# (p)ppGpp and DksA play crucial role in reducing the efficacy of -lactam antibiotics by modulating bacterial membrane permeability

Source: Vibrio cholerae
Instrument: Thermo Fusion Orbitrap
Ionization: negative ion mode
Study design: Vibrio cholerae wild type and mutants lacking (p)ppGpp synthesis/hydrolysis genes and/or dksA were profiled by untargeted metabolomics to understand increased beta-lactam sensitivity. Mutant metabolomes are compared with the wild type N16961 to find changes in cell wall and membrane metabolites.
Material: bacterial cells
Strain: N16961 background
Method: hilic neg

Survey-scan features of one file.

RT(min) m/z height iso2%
6.52 578.701 1.5e4 -
6.52 406.791 1.4e4 -
6.52 562.727 1.3e4 -
6.52 776.634 1.1e4 -
6.52 228.028 1.0e4 -
6.52 542.724 1.0e4 -
6.52 580.699 1.0e4 -
6.52 506.766 9.3e3 -
6.52 604.744 8.8e3 -
6.52 662.683 8.6e3 -
6.52 288.825 8.5e3 -
6.52 714.634 8.4e3 -
6.52 159.103 8.2e3 -
6.52 225.186 7.2e3 -
6.52 468.888 6.5e3 -
6.52 213.186 5.8e3 -
6.52 678.657 5.6e3 -
6.55 306.835 5.2e4 -
6.55 108.902 4.6e4 -
6.55 442.768 3.2e4 -
6.55 426.794 1.8e4 -
6.55 376.945 1.8e4 -
6.55 220.971 1.4e4 -
6.55 332.878 1.3e4 -
6.55 480.724 1.2e4 -
6.55 428.792 9.7e3 -
6.55 288.157 9.6e3 -
6.55 180.840 8.9e3 -
6.55 135.895 8.2e3 -
6.55 698.661 7.9e3 -
6.55 564.725 7.3e3 -
6.55 390.817 7.3e3 -
6.55 410.820 7.0e3 -
6.55 356.159 6.5e3 -
6.55 466.748 6.2e3 -
6.55 163.040 6.1e3 -
6.55 279.233 6.0e3 -
6.55 472.820 5.7e3 -
6.55 177.040 5.6e3 -
6.55 222.968 5.5e3 -
6.55 554.657 5.2e3 -
6.55 652.634 5.0e3 -
6.58 172.899 2.6e4 -
6.58 290.861 2.4e4 -
6.58 308.833 2.2e4 -
6.58 382.765 1.6e4 -
6.58 268.879 1.2e4 -
6.58 276.950 1.0e4 -
6.58 156.925 9.2e3 -
6.58 244.167 8.8e3 -
6.58 526.750 8.7e3 -
6.58 482.722 8.1e3 -
6.58 420.721 7.1e3 -
6.58 616.657 7.0e3 -
6.58 600.683 6.9e3 -
6.58 538.683 6.5e3 -
6.58 336.888 6.5e3 -
6.58 270.877 6.2e3 -
6.58 512.878 5.8e3 -
6.58 80.917 5.3e3 -
6.61 404.812 2.8e4 -
6.61 136.892 2.3e4 -
6.61 444.766 1.7e4 -
6.61 380.768 1.6e4 -
6.61 464.750 1.2e4 -
6.61 364.794 1.2e4 -
6.61 344.791 1.2e4 -
6.61 516.701 8.7e3 -
6.61 500.727 7.3e3 -
6.61 404.747 5.6e3 -
6.61 435.270 5.2e3 -
6.61 546.753 5.2e3 -
6.61 448.776 5.1e3 -
6.61 556.654 5.0e3 -
6.64 116.928 2.8e4 -
6.64 282.791 1.2e4 -
6.64 194.906 1.1e4 -
6.64 366.791 1.1e4 -
6.64 292.859 1.0e4 -
6.64 518.698 8.8e3 -
6.64 135.031 8.6e3 -
6.64 402.750 7.2e3 -
6.64 156.001 5.0e3 -
6.67 134.047 4.1e4 -
6.67 388.838 2.1e4 -
6.67 130.957 1.0e4 -
6.67 284.788 9.1e3 -
6.67 117.056 8.9e3 -
6.67 474.922 8.2e3 -
6.67 248.973 7.6e3 -
6.67 244.835 6.9e3 -
6.67 179.056 6.3e3 -
6.67 127.015 5.8e3 -
6.67 414.881 5.1e3 -
6.70 98.967 5.9e4 -
6.70 539.139 5.9e4 -
6.70 601.139 3.4e4 -
6.70 541.136 1.9e4 -
6.70 661.160 1.6e4 -
6.70 549.167 1.4e4 -
6.70 480.742 1.1e4 -
6.70 274.141 9.7e3 -
6.70 187.098 6.8e3 -
6.70 384.763 5.4e3 -
6.70 456.698 5.1e3 -
6.70 221.067 5.1e3 -
6.70 153.030 5.0e3 -
6.73 341.109 1.9e4 -
6.73 416.215 1.5e4 -
6.73 540.745 8.5e3 -
6.73 462.771 8.0e3 -
6.73 122.033 6.2e3 -
6.73 173.118 5.9e3 -
6.76 345.178 5.7e4 -
6.76 110.899 3.9e4 -
6.76 83.025 2.3e4 -
6.76 109.041 1.2e4 -
6.76 390.836 1.0e4 -
6.76 178.841 9.9e3 -
6.76 488.813 7.9e3 -
6.76 562.746 6.9e3 -
6.76 112.040 6.1e3 -
6.76 155.071 5.6e3 -
6.79 108.902 5.9e4 -
6.79 412.883 1.9e4 -
6.79 406.810 1.4e4 -
6.79 91.030 9.9e3 -
6.79 266.817 9.8e3 -
6.79 143.915 8.8e3 -
6.79 147.030 8.8e3 -
6.79 366.857 8.3e3 -
6.79 268.814 6.5e3 -
6.79 372.864 5.6e3 -
6.79 110.025 5.4e3 -
6.79 576.722 5.2e3 -
6.79 274.887 5.2e3 -
6.79 183.103 5.2e3 -
6.82 217.003 5.4e4 -
6.82 94.925 1.8e4 -
6.82 159.965 1.1e4 -
6.82 236.919 1.1e4 -
6.82 346.789 9.5e3 -
6.82 118.918 7.9e3 -
6.82 185.082 6.9e3 -
6.82 502.724 6.6e3 -
6.82 390.797 5.0e3 -
6.85 92.928 2.4e4 -
6.85 169.877 1.5e4 -
6.85 273.032 1.2e4 -
6.85 135.921 1.1e4 -
6.85 524.771 8.1e3 -
6.85 464.768 7.5e3 -
6.85 256.882 7.1e3 -
6.85 478.745 6.9e3 -
6.85 586.790 6.6e3 -
6.85 600.767 6.4e3 -
6.85 434.865 6.2e3 -
6.85 608.837 5.9e3 -
6.85 137.918 5.7e3 -
6.85 232.837 5.5e3 -
6.85 312.172 5.5e3 -
6.85 141.092 5.5e3 -
6.85 396.909 5.1e3 -
6.85 622.749 5.1e3 -
6.88 251.071 2.4e4 -
6.88 178.843 1.5e4 -
6.88 510.860 1.2e4 -
6.88 328.817 8.4e3 -
6.88 87.045 8.1e3 -
6.88 124.040 7.4e3 -
6.88 269.249 6.9e3 -
6.88 310.851 6.9e3 -
6.88 125.036 6.9e3 -
6.88 470.842 6.5e3 -
6.88 213.150 6.4e3 -
6.88 112.023 6.3e3 -
6.88 119.947 6.2e3 -
6.88 330.815 5.9e3 -
6.88 162.940 5.6e3 -
6.88 143.991 5.3e3 -
6.91 189.088 4.3e4 -
6.91 176.843 1.6e4 -
6.91 254.885 1.5e4 -
6.91 486.815 1.2e4 -
6.91 131.071 1.1e4 -
6.91 246.814 9.9e3 -
6.91 526.769 7.7e3 -
6.91 230.840 5.9e3 -
6.91 143.021 5.6e3 -
6.91 171.874 5.5e3 -
6.93 725.236 3.6e4 -
6.93 118.969 2.6e4 -
6.93 140.986 6.5e3 -
6.93 169.087 6.3e3 -
6.93 142.996 6.0e3 -
6.93 177.092 5.3e3 -
6.93 102.957 5.1e3 -
6.93 236.971 5.0e3 -
6.96 167.877 1.7e4 -
6.96 174.992 1.4e4 -
6.96 391.021 1.2e4 -
6.96 150.002 1.2e4 -
6.96 248.811 9.3e3 -
6.96 504.787 8.0e3 -
6.96 112.896 7.8e3 -
6.96 368.893 7.7e3 -
6.96 282.252 7.4e3 -
6.96 294.179 7.3e3 -
6.96 212.874 7.1e3 -
6.96 354.859 7.0e3 -
6.96 205.160 6.5e3 -
6.96 241.181 6.4e3 -
6.96 191.108 5.9e3 -
6.96 344.849 5.8e3 -
6.96 112.999 5.6e3 -
6.99 115.040 4.1e4 -
6.99 278.929 2.3e4 -
6.99 99.006 1.9e4 -
6.99 224.166 1.6e4 -
6.99 272.856 1.6e4 -
6.99 134.926 1.4e4 -
6.99 180.840 1.1e4 -
6.99 334.896 9.7e3 -
6.99 199.134 9.2e3 -
6.99 172.958 8.5e3 -
6.99 118.041 7.6e3 -
6.99 247.049 6.9e3 -
6.99 136.040 6.7e3 -
6.99 158.912 6.4e3 -
6.99 550.814 6.0e3 -
6.99 264.843 5.3e3 -
6.99 92.025 5.0e3 -
7.02 270.859 3.0e4 -
7.02 160.949 2.1e4 -
7.02 370.833 1.9e4 -
7.02 236.861 1.8e4 -
7.02 334.838 1.8e4 -
7.02 326.825 1.6e4 -
7.02 424.802 1.1e4 -
7.02 370.815 1.0e4 -
7.02 228.848 9.4e3 -
7.02 94.980 8.3e3 -
7.02 396.858 8.0e3 -
7.02 408.771 7.5e3 -
7.02 328.823 7.4e3 -
7.02 298.881 6.8e3 -
7.02 638.723 6.4e3 -
7.02 372.813 6.3e3 -
7.02 110.036 5.5e3 -
7.05 252.893 4.9e4 -
7.05 114.980 4.9e4 -
7.05 350.870 3.3e4 -
7.05 394.859 3.2e4 -
7.05 296.882 2.4e4 -
7.05 492.837 2.3e4 -
7.05 116.959 1.5e4 -
7.05 254.891 1.2e4 -
7.05 468.810 1.1e4 -
7.05 628.769 9.7e3 -
7.05 144.954 9.6e3 -
7.05 530.793 9.0e3 -
7.05 512.818 5.5e3 -
7.08 280.888 4.3e4 -
7.08 157.015 3.5e4 -
7.08 448.847 2.5e4 -
7.08 352.868 9.8e3 -
7.08 370.851 9.1e3 -
7.08 414.841 7.4e3 -
7.11 476.842 3.8e4 -
7.11 157.516 3.4e4 -
7.11 156.468 3.4e4 -
7.11 156.970 3.2e4 -
7.11 286.890 3.1e4 -
7.11 118.931 2.0e4 -
7.11 526.834 1.9e4 -
7.11 386.865 1.8e4 -
7.11 478.839 1.5e4 -
7.11 314.885 1.5e4 -
7.11 157.106 1.5e4 -
7.11 288.887 1.3e4 -
7.11 658.780 1.2e4 -
7.11 726.747 8.1e3 -
7.11 772.752 7.5e3 -
7.11 648.751 7.1e3 -
7.11 450.845 6.9e3 -
7.11 630.785 5.1e3 -
7.14 492.856 6.0e4 -
7.14 378.865 5.7e4 -
7.14 536.881 5.5e4 -
7.14 324.914 5.3e4 -
7.14 356.941 5.1e4 -
7.14 396.894 4.7e4 -
7.14 494.871 4.4e4 -
7.14 426.878 4.4e4 -
7.14 139.975 4.1e4 -
7.14 384.867 3.6e4 -
7.14 422.891 3.4e4 -
7.14 330.898 3.3e4 -
7.14 688.791 2.9e4 -
7.14 786.768 2.4e4 -
7.14 552.876 2.4e4 -
7.14 590.850 2.4e4 -
7.14 482.844 2.4e4 -
7.14 690.808 2.3e4 -
7.14 412.908 2.2e4 -
7.14 380.880 2.1e4 -
7.14 510.884 2.0e4 -
7.14 662.767 2.0e4 -
7.14 484.842 2.0e4 -
7.14 592.830 1.8e4 -
7.14 644.801 1.8e4 -
7.14 226.937 1.7e4 -
7.14 536.864 1.6e4 -
7.14 380.863 1.5e4 -
7.14 788.767 1.5e4 -
7.14 143.970 1.5e4 -
7.14 664.765 1.4e4 -
7.14 256.947 1.2e4 -
7.14 760.744 1.1e4 -
7.14 744.776 1.1e4 -
7.14 660.778 1.0e4 -
7.14 582.819 9.6e3 -
7.14 478.857 9.6e3 -
7.14 97.977 9.0e3 -
7.14 626.809 9.0e3 -
7.14 592.812 8.5e3 -
7.14 528.832 7.6e3 -
7.17 187.001 1.3e4 -
7.17 156.775 5.5e3 -
7.20 180.088 6.5e3 -
7.23 346.974 5.8e4 -
7.23 428.977 4.0e4 -
7.26 141.115 3.1e4 -
7.26 102.957 2.9e4 -
7.26 171.027 2.0e4 -
7.26 84.991 2.0e4 -
7.26 143.991 2.0e4 -
7.26 248.987 1.5e4 -
7.29 194.989 5.5e4 -
7.29 260.976 4.0e4 -
7.29 320.971 3.4e4 -
7.29 579.967 3.1e4 -
7.29 446.964 2.7e4 -
7.29 830.949 2.3e4 -
7.29 140.978 2.3e4 -
7.29 314.969 2.0e4 -
7.29 600.971 2.0e4 -
7.32 532.983 6.0e4 -
7.32 282.958 5.6e4 -
7.32 446.982 4.5e4 -
7.32 702.971 4.4e4 -
7.32 450.980 4.1e4 -
7.32 721.960 3.1e4 -
7.32 166.994 3.1e4 -
7.32 429.023 3.0e4 -
7.32 550.950 2.9e4 -
7.32 878.961 2.8e4 -
7.32 545.973 2.7e4 -
7.32 682.974 2.7e4 -
7.32 606.971 2.6e4 -
7.32 632.952 2.6e4 -
7.32 688.974 2.5e4 -
7.32 884.957 2.4e4 -
7.32 402.974 2.3e4 -
7.32 140.990 2.2e4 -
7.32 966.961 2.0e4 -
7.32 769.010 2.0e4 -
7.32 546.963 1.8e4 -
7.32 126.983 1.6e4 -
7.34 594.990 5.0e4 -
7.34 282.976 4.9e4 -
7.34 784.974 4.6e4 -
7.34 577.010 3.8e4 -
7.34 528.985 3.6e4 -
7.34 796.958 3.5e4 -
7.34 528.967 3.3e4 -
7.34 874.488 3.1e4 -
7.34 885.966 3.1e4 -
7.34 512.987 3.0e4 -
7.34 140.975 2.7e4 -
7.34 994.956 2.7e4 -
7.34 144.024 2.6e4 -
7.34 967.970 2.5e4 -
7.34 223.060 2.5e4 -
7.34 141.040 2.5e4 -
7.34 266.963 2.4e4 -
7.34 764.977 2.4e4 -
7.34 647.972 2.2e4 -
7.34 511.027 2.1e4 -
7.34 141.069 2.0e4 -
7.34 182.013 1.9e4 -
7.34 837.956 1.9e4 -
7.34 316.984 1.9e4 -
7.34 610.989 1.8e4 -
7.34 140.993 1.6e4 -
7.34 913.541 1.6e4 -
7.34 141.043 1.5e4 -
7.34 639.957 1.4e4 -
7.37 127.996 5.8e4 -
7.37 635.993 4.8e4 -
